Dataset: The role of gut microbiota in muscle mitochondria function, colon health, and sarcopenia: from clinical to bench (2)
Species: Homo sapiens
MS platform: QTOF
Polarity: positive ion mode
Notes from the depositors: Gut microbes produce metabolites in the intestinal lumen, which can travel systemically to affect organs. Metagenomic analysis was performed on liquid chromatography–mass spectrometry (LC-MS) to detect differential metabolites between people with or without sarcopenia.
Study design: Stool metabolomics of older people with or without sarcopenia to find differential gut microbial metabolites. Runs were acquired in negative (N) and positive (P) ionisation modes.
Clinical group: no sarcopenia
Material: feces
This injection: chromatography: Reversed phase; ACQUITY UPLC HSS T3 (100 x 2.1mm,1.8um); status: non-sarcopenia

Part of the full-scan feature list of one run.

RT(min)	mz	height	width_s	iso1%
0.99	319.3	9.2e2	3	-
0.99	136.1	8.3e2	4	-
0.99	210.0	8.0e2	10	-
0.99	271.0	6.7e2	8	-
0.99	98.5	5.3e2	8	-
0.99	250.0	4.6e2	6	-
0.99	148.1	4.4e2	6	-
0.99	198.1	3.1e2	2	-
1.00	122.1	1.7e3	4	-
1.00	106.0	1.3e3	8	-
1.00	330.0	1.0e3	7	-
1.01	122.1	6.7e2	24	-
1.01	199.1	5.0e2	2	-
1.02	61.0	9.2e2	13	-
1.02	117.1	6.3e2	2	-
1.03	144.1	1.4e3	3	-
1.03	69.1	1.3e3	3	-
1.03	103.1	1.1e3	3	-
1.03	197.1	5.4e2	7	-
1.03	157.1	1.1e3	3	-
1.04	276.2	9.1e2	4	-
1.04	197.1	6.1e2	8	-
1.04	171.1	5.0e2	4	-
1.04	158.1	4.5e2	2	-
1.05	140.1	3.4e2	2	-
1.06	491.2	8.7e2	5	-
1.06	99.1	7.8e2	3	-
1.06	253.2	5.6e2	4	-
1.06	211.1	4.9e2	3	-
1.07	174.1	1.4e3	2	-
1.08	195.2	1.0e3	5	-
1.08	205.1	4.4e2	5	-
1.08	113.1	5.0e2	6	-
1.09	125.1	1.7e3	3	-
1.09	185.1	8.1e2	5	-
1.09	83.1	7.6e2	3	-
1.10	72.1	1.1e3	3	-
1.10	68.1	5.7e2	4	-
1.11	137.1	1.6e3	3	-
1.11	189.1	1.4e3	5	-
1.11	96.0	1.1e3	4	-
1.11	186.1	9.8e2	4	-
1.11	118.1	9.6e2	4	-
1.11	241.1	7.7e2	7	-
1.11	190.1	7.2e2	4	-
1.11	170.1	3.7e2	3	-
1.12	231.2	1.7e3	5	-
1.12	226.1	9.4e2	1	-
1.12	183.1	7.5e2	3	-
1.12	246.1	6.4e2	4	-
1.12	210.1	5.7e2	3	-
1.12	271.2	4.3e2	2	-
1.12	193.1	3.6e2	4	-
1.12	288.2	3.6e2	3	-
1.12	221.1	2.6e2	3	-
1.12	119.0	2.5e2	2	-
1.13	136.1	1.8e3	3	-
1.13	181.1	1.5e3	4	-
1.13	260.2	1.1e3	3	-
1.13	152.1	9.4e2	3	-
1.13	216.1	9.3e2	3	-
1.13	316.1	9.2e2	2	-
1.13	290.1	8.3e2	2	-
1.13	164.1	8.1e2	2	-
1.13	235.1	7.8e2	3	-
1.13	155.1	7.0e2	7	-
1.13	246.2	6.9e2	2	-
1.13	244.1	6.6e2	4	-
1.13	203.1	6.6e2	4	-
1.13	255.1	6.5e2	5	-
1.13	260.2	6.1e2	10	-
1.13	80.0	5.6e2	3	-
1.13	211.1	5.4e2	3	-
1.13	216.1	5.4e2	3	-
1.13	269.2	5.1e2	3	-
1.13	200.1	5.1e2	3	-
1.13	199.1	5.0e2	4	-
1.13	266.2	4.9e2	2	-
1.13	113.1	4.5e2	2	-
1.13	304.1	4.3e2	2	-
1.13	242.1	4.3e2	3	-
1.13	299.2	4.2e2	4	-
1.13	237.1	4.2e2	4	-
1.13	273.1	4.1e2	3	-
1.13	243.1	4.1e2	2	-
1.13	78.0	4.0e2	2	-
1.13	269.1	3.6e2	7	-
1.13	194.1	3.1e2	2	-
1.13	252.1	2.4e2	2	-
1.13	165.1	1.8e3	3	-
1.13	254.1	1.6e3	3	-
1.13	176.1	1.4e3	3	-
1.13	72.1	1.1e3	4	-
1.13	256.1	1.0e3	3	-
1.13	276.2	1.0e3	3	-
1.13	348.2	8.5e2	4	-
1.13	114.1	8.4e2	2	-
1.13	258.2	8.3e2	3	-
1.13	212.1	7.1e2	4	-
1.13	274.1	7.1e2	3	-
1.13	302.1	6.4e2	4	-
1.13	162.1	6.4e2	3	-
1.13	213.1	6.3e2	12	-
1.13	292.2	6.2e2	2	-
1.13	190.1	6.0e2	2	-
1.13	282.1	5.5e2	3	-
1.13	224.1	5.3e2	5	-
1.13	239.1	5.0e2	16	-
1.13	214.1	4.9e2	7	-
1.13	260.2	4.8e2	3	-
1.13	158.1	4.7e2	2	-
1.13	286.1	3.9e2	2	-
1.13	375.2	3.4e2	3	-
1.13	283.1	3.4e2	2	-
1.13	288.1	3.2e2	4	-
1.13	98.1	2.7e2	3	-
1.14	160.1	1.4e3	9	-
1.14	233.1	1.0e3	4	-
1.14	258.1	1.0e3	3	-
1.14	265.1	8.6e2	3	-
1.14	258.1	7.9e2	5	-
1.14	220.1	7.0e2	4	-
1.14	288.2	6.7e2	4	-
1.14	267.1	6.5e2	4	-
1.14	207.1	5.1e2	5	-
1.14	253.1	5.0e2	3	-
1.14	237.1	4.6e2	2	-
1.14	115.1	4.1e2	2	-
1.14	272.1	4.0e2	2	-
1.14	152.1	3.9e2	2	-
1.14	196.1	3.7e2	4	-
1.14	110.0	3.5e2	2	-
1.14	163.1	3.0e2	2	-
1.14	285.1	2.9e2	2	-
1.14	218.1	2.6e2	3	-
1.15	157.0	1.3e3	2	-
1.15	141.0	6.4e2	12	-
1.15	162.1	5.4e2	13	-
1.15	257.1	4.8e2	4	-
1.15	318.2	4.0e2	2	-
1.16	193.0	1.5e3	16	-
1.16	296.1	1.1e3	5	-
1.16	215.1	9.0e2	3	-
1.16	232.0	8.0e2	6	-
1.16	226.2	7.6e2	4	-
1.16	148.1	5.6e2	10	-
1.16	104.1	5.1e2	27	-
1.16	342.2	3.1e2	4	-
1.17	247.1	1.1e3	4	-
1.17	229.1	9.5e2	4	-
1.17	261.1	6.6e2	9	-
1.17	253.2	5.7e2	4	-
1.17	187.2	4.6e2	9	-
1.18	174.1	1.8e3	9	-
1.18	77.0	7.0e2	3	-
1.18	454.2	4.5e2	3	-
1.19	198.2	1.4e3	5	-
1.19	74.1	1.2e3	5	-
1.19	308.1	3.9e2	4	-
1.19	248.1	3.3e2	4	-
1.20	305.1	6.0e2	5	-
1.20	301.1	5.2e2	4	-
1.21	157.0	1.3e3	2	-
1.21	151.1	7.8e2	5	-
1.22	266.2	5.9e2	7	-
1.22	276.2	4.1e2	9	-
1.23	192.1	1.6e3	3	-
1.23	229.2	1.0e3	4	-
1.23	199.1	3.5e2	9	-
1.23	51.5	3.0e2	4	-
1.23	238.1	1.3e3	5	-
1.23	167.1	1.1e3	3	-
1.23	114.0	5.3e2	3	-
1.24	189.1	9.3e2	2	-
1.24	236.0	7.7e2	4	-
1.24	202.0	5.0e2	3	-
1.24	283.1	4.8e2	2	-
1.24	124.0	3.7e2	4	-
1.24	188.1	3.4e2	2	-
1.25	163.1	8.3e2	11	-
1.25	140.0	6.5e2	4	-
1.25	262.1	6.4e2	3	-
1.25	346.2	5.0e2	4	-
1.25	130.1	4.5e2	7	-
1.25	178.1	4.0e2	2	-
1.25	202.1	3.8e2	2	-
1.26	159.0	1.8e3	7	-
1.26	230.2	8.6e2	4	-
1.26	151.1	6.0e2	3	-
1.26	170.1	5.5e2	6	-
1.26	203.2	5.1e2	6	-
1.26	223.1	4.5e2	15	-
1.26	318.2	3.5e2	6	-
1.26	269.2	3.3e2	3	-
1.26	258.1	3.1e2	4	-
1.26	398.2	2.9e2	2	-
1.26	237.1	2.7e2	7	-
1.27	196.1	1.3e3	6	22
1.27	274.1	1.3e3	7	-
1.27	244.2	4.8e2	2	-
